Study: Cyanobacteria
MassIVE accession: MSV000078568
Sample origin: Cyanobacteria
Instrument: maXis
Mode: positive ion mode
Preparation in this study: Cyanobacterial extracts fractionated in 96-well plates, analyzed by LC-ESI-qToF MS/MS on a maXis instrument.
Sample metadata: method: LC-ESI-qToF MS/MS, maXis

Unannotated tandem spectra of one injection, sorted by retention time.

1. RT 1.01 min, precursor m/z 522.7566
54.0824[455]
197.2288[584]
200.9542[485]
227.2123[426]
252.8786[366]
270.3136[1000]
306.8927[416]
317.9065[535]
340.7039[495]
371.8447[406]
392.7568[386]
455.3114[416]
481.5234[416]
519.3406[485]
519.8395[376]
520.5558[505]
520.5886[644]
520.8289[475]

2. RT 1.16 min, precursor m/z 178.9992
98.9976[81]
101.0032[1000]
102.9977[62]
107.0861[58]
107.9983[89]
117.0076[59]
118.0602[70]
132.0048[67]
132.1209[56]
134.9560[98]
137.0032[56]
137.0977[63]
140.9615[66]
140.9969[55]
147.0097[69]
158.9541[125]
162.9397[56]
162.9706[65]

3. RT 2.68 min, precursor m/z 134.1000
66.0122[237]
86.1035[220]
93.1219[274]
98.0981[204]
104.0484[242]
105.0289[446]
106.0650[1000]
107.0470[280]
107.0662[237]
110.0319[274]
114.9848[242]
115.9662[237]
116.0026[215]
116.0283[290]
116.0488[376]
119.0960[290]
122.0475[237]

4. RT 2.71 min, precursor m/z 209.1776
109.0283[419]
111.0780[419]
123.0718[409]
125.0041[600]
135.1178[438]
151.0749[562]
153.0524[505]
162.0902[457]
165.0573[457]
165.0930[400]
172.0051[448]
178.0618[467]
180.0586[409]
182.9994[409]
190.0835[419]
191.1045[1000]
192.0444[666]
192.1108[448]

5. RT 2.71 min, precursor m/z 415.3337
107.9692[47]
137.0629[45]
140.0630[43]
192.9554[47]
195.0866[44]
219.0986[1000]
220.1039[324]
227.0593[64]
237.1035[100]
256.1011[44]
257.1625[53]
263.0959[49]
288.7964[53]
299.0773[64]
313.1259[44]
397.1355[48]
413.1297[43]
413.2642[123]

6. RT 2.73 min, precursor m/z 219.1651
115.9834[419]
133.0879[632]
134.9583[471]
134.9771[1000]
147.0208[346]
148.0286[426]
161.9661[478]
162.9727[353]
163.0796[419]
173.0583[419]
176.1237[390]
176.9273[353]
179.9465[360]
182.0559[397]
183.0963[368]
189.1262[353]
192.0610[500]
217.1002[750]

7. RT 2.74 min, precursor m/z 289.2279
59.9197[72]
110.9752[63]
135.0785[94]
140.1031[72]
160.1329[115]
175.0770[68]
181.0130[95]
194.0736[61]
197.0843[59]
202.0423[62]
209.1137[1000]
210.1161[147]
211.1069[94]
224.1376[77]
273.0046[76]
274.0100[89]
275.0052[108]
276.0078[89]

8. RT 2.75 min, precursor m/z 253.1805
91.0561[363]
135.0793[345]
165.0752[328]
179.0506[316]
179.1079[381]
193.0795[482]
194.9978[339]
197.0871[381]
197.1206[1000]
198.0688[304]
200.0928[363]
207.1164[328]
209.1141[328]
213.1384[298]
217.0733[328]
217.1275[357]
232.1099[328]
251.1592[328]

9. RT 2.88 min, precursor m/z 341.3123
95.0462[669]
123.0802[940]
135.0810[426]
143.0896[520]
151.0744[649]
161.0947[588]
171.1107[662]
179.1071[520]
206.1128[432]
221.1500[459]
235.1301[669]
263.1275[1000]
267.1326[574]
285.1466[737]
300.2695[723]
325.1326[608]
339.1432[514]
339.1815[527]

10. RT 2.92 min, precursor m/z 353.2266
179.0685[111]
215.1327[109]
221.1521[130]
223.1021[132]
249.1075[904]
250.1117[155]
273.1455[126]
293.1064[132]
293.1337[144]
309.1273[727]
333.1781[124]
333.1958[117]
335.1129[200]
335.1923[124]
351.1388[284]
351.1743[241]
351.2111[1000]
353.2266[202]

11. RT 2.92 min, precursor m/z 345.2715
119.0873[419]
137.0917[397]
149.1272[414]
151.0773[385]
158.0725[374]
159.0747[339]
176.0644[362]
177.0940[345]
181.0183[351]
241.1505[345]
263.1862[333]
265.1613[402]
267.1210[402]
267.1574[362]
285.1111[472]
291.1905[437]
307.1552[419]
343.1503[1000]

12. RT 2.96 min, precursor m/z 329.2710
98.9793[240]
109.0982[329]
137.0586[232]
137.0927[232]
174.0444[280]
197.0932[224]
207.1169[321]
214.7483[260]
225.0692[370]
231.1376[272]
239.0979[224]
269.1559[350]
271.1317[317]
289.1268[240]
292.1952[248]
293.1644[252]
293.2074[325]
327.1552[1000]
